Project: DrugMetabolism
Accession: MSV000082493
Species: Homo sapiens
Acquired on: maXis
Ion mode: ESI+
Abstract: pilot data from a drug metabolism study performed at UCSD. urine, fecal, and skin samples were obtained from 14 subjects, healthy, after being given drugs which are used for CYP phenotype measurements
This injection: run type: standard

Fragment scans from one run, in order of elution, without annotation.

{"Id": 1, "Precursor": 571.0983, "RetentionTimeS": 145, "ions": [[279.0944, 44], [293.0126, 148], [301.0728, 999], [302.0746, 135], [303.0702, 62]]}

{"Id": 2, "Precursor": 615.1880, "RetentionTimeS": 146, "ions": [[271.0325, 107], [301.0759, 134], [337.1049, 999], [338.1057, 227], [339.1110, 47]]}

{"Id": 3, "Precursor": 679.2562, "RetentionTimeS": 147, "ions": [[337.1057, 599], [338.1071, 150], [365.1349, 999], [366.1432, 231]]}

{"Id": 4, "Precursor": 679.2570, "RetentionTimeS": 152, "ions": [[337.1062, 370], [338.1057, 68], [365.1369, 999], [366.1398, 203]]}

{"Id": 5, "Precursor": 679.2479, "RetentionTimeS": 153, "ions": [[337.1051, 696], [338.1100, 141], [365.1363, 999], [366.1391, 351]]}

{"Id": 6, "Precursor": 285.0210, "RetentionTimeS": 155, "ions": [[108.0400, 104], [113.0603, 47], [132.0126, 61], [156.0094, 999], [157.0054, 80], [203.0827, 55], [261.0582, 57], [263.1657, 77], [267.1850, 49], [285.0235, 518]]}

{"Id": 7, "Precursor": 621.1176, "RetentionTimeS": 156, "ions": [[337.1058, 999], [338.1078, 224], [393.9699, 62], [413.9720, 41], [475.9979, 59], [477.9882, 90], [540.0039, 251], [558.0164, 62]]}

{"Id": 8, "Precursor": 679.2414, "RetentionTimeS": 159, "ions": [[337.0658, 42], [337.1053, 431], [338.1015, 137], [365.1344, 999], [366.1444, 223], [367.1512, 41]]}

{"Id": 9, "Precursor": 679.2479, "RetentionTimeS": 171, "ions": [[337.1069, 367], [338.1044, 108], [365.1363, 999], [366.1357, 232]]}

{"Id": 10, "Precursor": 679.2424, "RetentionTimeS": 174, "ions": [[337.1075, 563], [338.1103, 94], [365.1325, 999], [366.1313, 134], [367.1439, 42]]}

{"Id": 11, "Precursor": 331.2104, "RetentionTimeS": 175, "ions": [[105.0298, 87], [149.0571, 999], [165.1286, 84], [221.0975, 102], [253.0562, 84], [267.0527, 68], [270.0502, 71], [291.9976, 71], [310.9696, 62], [331.2129, 445]]}

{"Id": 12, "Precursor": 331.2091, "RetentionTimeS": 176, "ions": [[149.0558, 999], [152.9739, 82], [185.0621, 70], [201.8588, 55], [223.1380, 99], [225.1468, 65], [236.0458, 60], [302.0556, 77], [329.2923, 57], [331.2099, 552]]}

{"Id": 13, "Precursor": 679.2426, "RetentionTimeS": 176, "ions": [[337.1035, 573], [338.1198, 69], [365.1381, 999], [366.1406, 214]]}

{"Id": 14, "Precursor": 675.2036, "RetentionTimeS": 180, "ions": [[333.0615, 324], [334.0616, 64], [337.1071, 184], [365.1354, 999], [366.1411, 210], [367.1381, 42]]}

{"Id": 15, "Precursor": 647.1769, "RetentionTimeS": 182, "ions": [[333.0627, 215], [337.1053, 999], [338.1088, 104], [644.0116, 114], [645.0166, 70]]}

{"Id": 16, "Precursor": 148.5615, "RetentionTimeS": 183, "ions": [[96.9882, 274], [105.0296, 999], [106.0305, 274], [120.0185, 301], [127.0731, 383]]}

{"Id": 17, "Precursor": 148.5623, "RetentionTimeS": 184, "ions": [[98.9741, 273], [105.0295, 999], [130.0812, 245], [146.0386, 311]]}

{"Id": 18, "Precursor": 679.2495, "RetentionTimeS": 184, "ions": [[337.1064, 755], [338.1053, 109], [365.1346, 999], [366.1407, 342], [367.1398, 59]]}

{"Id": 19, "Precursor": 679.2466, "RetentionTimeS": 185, "ions": [[102.0532, 40], [337.1044, 673], [338.1053, 110], [339.1180, 55], [365.1370, 999], [366.1062, 108], [366.1388, 397]]}

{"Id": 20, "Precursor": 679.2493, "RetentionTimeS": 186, "ions": [[337.1073, 505], [338.1076, 65], [365.1368, 999], [366.1414, 223]]}

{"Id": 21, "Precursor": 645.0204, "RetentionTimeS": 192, "ions": [[309.1722, 648], [334.1046, 537], [337.1072, 999], [365.1328, 592], [386.7333, 648], [567.8094, 592], [581.0501, 648], [589.0018, 611], [603.0267, 574], [645.0177, 851]]}

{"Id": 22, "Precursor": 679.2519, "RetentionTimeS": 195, "ions": [[337.1039, 556], [338.1075, 105], [365.1360, 999], [366.1385, 281]]}

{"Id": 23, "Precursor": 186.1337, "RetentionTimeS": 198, "ions": [[79.0178, 49], [93.0308, 45], [121.0670, 89], [127.0924, 135], [145.1008, 203], [163.0060, 59], [163.1132, 999], [178.0127, 63], [181.1237, 355], [182.1264, 84]]}

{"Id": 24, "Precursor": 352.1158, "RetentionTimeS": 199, "ions": [[195.0269, 57], [228.8652, 63], [247.0879, 76], [273.0992, 95], [312.9840, 70], [320.1542, 67], [334.1142, 73], [341.1091, 86], [350.2076, 105], [352.1166, 999]]}

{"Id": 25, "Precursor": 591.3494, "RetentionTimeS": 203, "ions": [[191.0815, 49], [233.1333, 146], [234.1353, 52], [278.1895, 999], [279.1926, 160]]}

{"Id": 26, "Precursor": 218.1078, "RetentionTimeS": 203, "ions": [[105.0300, 438], [175.9737, 88], [185.0243, 107], [195.0500, 118], [197.0108, 91], [202.0827, 122], [203.0883, 72], [204.0934, 84], [212.9808, 107], [218.1059, 999]]}

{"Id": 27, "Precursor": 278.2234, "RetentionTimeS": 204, "ions": [[91.0503, 113], [105.0662, 127], [117.0659, 235], [155.0838, 64], [178.0764, 57], [191.0835, 206], [205.0983, 95], [218.1075, 138], [233.1316, 999], [234.1357, 228]]}

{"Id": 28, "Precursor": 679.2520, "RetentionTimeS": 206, "ions": [[337.1035, 425], [338.1073, 204], [365.1355, 999], [366.1455, 190], [367.1396, 40], [368.1442, 60], [412.2238, 54]]}

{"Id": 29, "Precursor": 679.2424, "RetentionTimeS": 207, "ions": [[337.1054, 505], [338.1071, 146], [365.1356, 999], [366.1366, 255], [367.1379, 41]]}

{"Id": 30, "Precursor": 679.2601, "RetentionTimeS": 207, "ions": [[337.1074, 595], [338.1080, 118], [365.1349, 999], [366.1370, 204]]}

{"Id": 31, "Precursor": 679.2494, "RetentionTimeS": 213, "ions": [[337.1047, 465], [338.1091, 97], [365.1366, 999], [366.1386, 263], [367.1521, 45]]}

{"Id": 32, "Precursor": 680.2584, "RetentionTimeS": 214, "ions": [[337.1040, 509], [365.1349, 999], [366.1381, 235]]}

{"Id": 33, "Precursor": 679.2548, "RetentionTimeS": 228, "ions": [[337.1077, 521], [338.1109, 143], [365.1369, 999], [366.1396, 324]]}

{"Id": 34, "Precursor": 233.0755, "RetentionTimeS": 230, "ions": [[105.0316, 127], [167.9229, 66], [178.9973, 49], [183.0040, 54], [209.0587, 54], [215.0271, 71], [218.0767, 81], [218.1301, 54], [233.0772, 999]]}

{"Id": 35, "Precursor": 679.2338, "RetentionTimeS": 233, "ions": [[336.1202, 98], [337.1084, 417], [338.1071, 116], [365.1369, 999], [366.1416, 290]]}

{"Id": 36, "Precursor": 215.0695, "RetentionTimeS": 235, "ions": [[156.9569, 101], [167.9572, 101], [184.1118, 351], [190.0533, 98], [197.0449, 107], [200.1006, 145], [204.0612, 610], [206.0576, 228], [212.1081, 297], [215.0681, 999]]}

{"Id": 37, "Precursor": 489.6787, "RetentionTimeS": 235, "ions": [[268.0966, 139], [314.0859, 46], [328.1018, 150], [333.1131, 317], [342.1178, 806], [343.1202, 86], [489.6789, 999]]}

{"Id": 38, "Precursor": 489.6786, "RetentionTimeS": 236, "ions": [[268.0958, 115], [314.0847, 33], [328.1013, 122], [333.1134, 261], [334.1128, 32], [342.1176, 787], [343.1215, 75], [489.6787, 999]]}

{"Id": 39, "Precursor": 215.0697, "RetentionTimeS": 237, "ions": [[149.9381, 285], [167.0686, 205], [184.1127, 303], [190.0454, 259], [200.0358, 205], [201.0522, 285], [201.9552, 223], [202.0225, 232], [206.0766, 277], [215.0711, 999]]}

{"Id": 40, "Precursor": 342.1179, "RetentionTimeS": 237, "ions": [[105.0286, 260], [163.0740, 999], [164.0765, 76], [238.9743, 68], [283.0238, 65], [314.0901, 124], [328.1008, 152], [334.0977, 87], [340.1169, 82], [342.1141, 426]]}

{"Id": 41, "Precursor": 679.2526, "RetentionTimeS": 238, "ions": [[336.1202, 669], [337.1071, 516], [338.1069, 132], [365.1345, 999], [366.1389, 245]]}

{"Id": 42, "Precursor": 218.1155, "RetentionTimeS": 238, "ions": [[100.9892, 73], [162.0917, 100], [190.0468, 62], [197.0119, 133], [197.0354, 64], [204.0620, 122], [213.0658, 138], [215.0201, 91], [215.0725, 151], [218.1160, 999]]}

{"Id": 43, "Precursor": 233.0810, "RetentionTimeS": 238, "ions": [[163.0717, 35], [193.1387, 33], [197.0112, 37], [197.0496, 54], [207.1172, 71], [209.0582, 117], [215.0178, 42], [218.8621, 44], [221.0736, 58], [233.0780, 999]]}

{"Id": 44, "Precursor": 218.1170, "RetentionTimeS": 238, "ions": [[105.0293, 187], [190.0502, 29], [192.0945, 32], [194.9838, 31], [195.0459, 62], [196.0369, 31], [197.0100, 40], [204.0556, 49], [215.0736, 63], [218.1165, 999]]}

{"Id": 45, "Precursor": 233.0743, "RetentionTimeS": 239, "ions": [[174.8870, 112], [178.9673, 69], [192.0983, 78], [197.0130, 136], [205.9702, 63], [209.0625, 187], [219.0666, 87], [221.0762, 87], [223.0791, 142], [233.0779, 999]]}

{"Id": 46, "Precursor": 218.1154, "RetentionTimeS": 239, "ions": [[105.0287, 354], [160.9889, 96], [183.0168, 92], [190.0853, 92], [195.0482, 286], [197.0143, 338], [204.0601, 338], [211.9407, 139], [213.9676, 88], [218.1161, 999]]}

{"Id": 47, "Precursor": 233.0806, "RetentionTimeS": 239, "ions": [[105.0301, 150], [107.0824, 48], [165.0251, 50], [179.0023, 39], [207.9879, 61], [215.1265, 59], [218.0888, 30], [223.0726, 39], [226.9463, 46], [233.0774, 999]]}

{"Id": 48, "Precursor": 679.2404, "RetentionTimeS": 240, "ions": [[336.1205, 64], [337.1045, 370], [338.1063, 107], [365.1362, 999], [366.1501, 138]]}

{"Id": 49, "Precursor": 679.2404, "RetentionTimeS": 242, "ions": [[336.1252, 45], [337.1048, 915], [338.1066, 162], [365.1371, 999], [366.1397, 292], [556.0477, 45]]}

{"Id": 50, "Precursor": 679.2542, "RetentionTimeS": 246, "ions": [[337.1046, 361], [338.1096, 68], [365.1366, 999], [366.1400, 197]]}

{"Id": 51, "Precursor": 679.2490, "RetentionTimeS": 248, "ions": [[337.0699, 107], [337.1019, 647], [338.1086, 144], [365.1357, 999], [366.1389, 323]]}

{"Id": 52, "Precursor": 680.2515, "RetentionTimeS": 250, "ions": [[337.1051, 412], [338.1135, 45], [365.1348, 999], [366.1427, 127]]}

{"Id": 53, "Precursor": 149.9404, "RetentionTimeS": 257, "ions": [[105.0291, 999], [125.9586, 530], [128.0184, 387], [130.9337, 428], [130.9705, 550]]}

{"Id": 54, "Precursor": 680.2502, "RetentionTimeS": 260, "ions": [[337.1053, 605], [338.1092, 200], [365.1350, 999], [366.1409, 272], [367.1474, 95], [368.1449, 44]]}

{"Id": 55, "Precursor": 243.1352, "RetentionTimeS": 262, "ions": [[179.9956, 49], [183.0430, 30], [196.0650, 34], [200.0901, 43], [209.1412, 40], [217.0273, 35], [224.1245, 34], [225.1391, 30], [231.9305, 41], [243.1337, 999]]}

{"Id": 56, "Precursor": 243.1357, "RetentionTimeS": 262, "ions": [[89.0622, 112], [154.0167, 64], [175.0098, 100], [182.9718, 67], [189.1239, 70], [198.1023, 85], [208.0638, 85], [220.0342, 109], [220.0872, 97], [243.1336, 999]]}

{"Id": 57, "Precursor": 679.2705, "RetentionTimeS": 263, "ions": [[336.1133, 58], [337.1048, 627], [338.1046, 83], [365.1366, 999], [365.9346, 41], [366.1432, 191]]}

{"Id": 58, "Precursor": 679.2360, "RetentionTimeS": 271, "ions": [[337.1067, 491], [338.1081, 153], [365.1362, 999], [366.1392, 254], [367.1414, 85]]}

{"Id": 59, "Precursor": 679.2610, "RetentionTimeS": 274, "ions": [[337.1037, 659], [338.1105, 77], [365.1359, 999], [366.1393, 248]]}

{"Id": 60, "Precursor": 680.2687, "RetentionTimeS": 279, "ions": [[337.1064, 479], [338.1064, 125], [339.1109, 52], [365.1358, 999], [366.1377, 222]]}
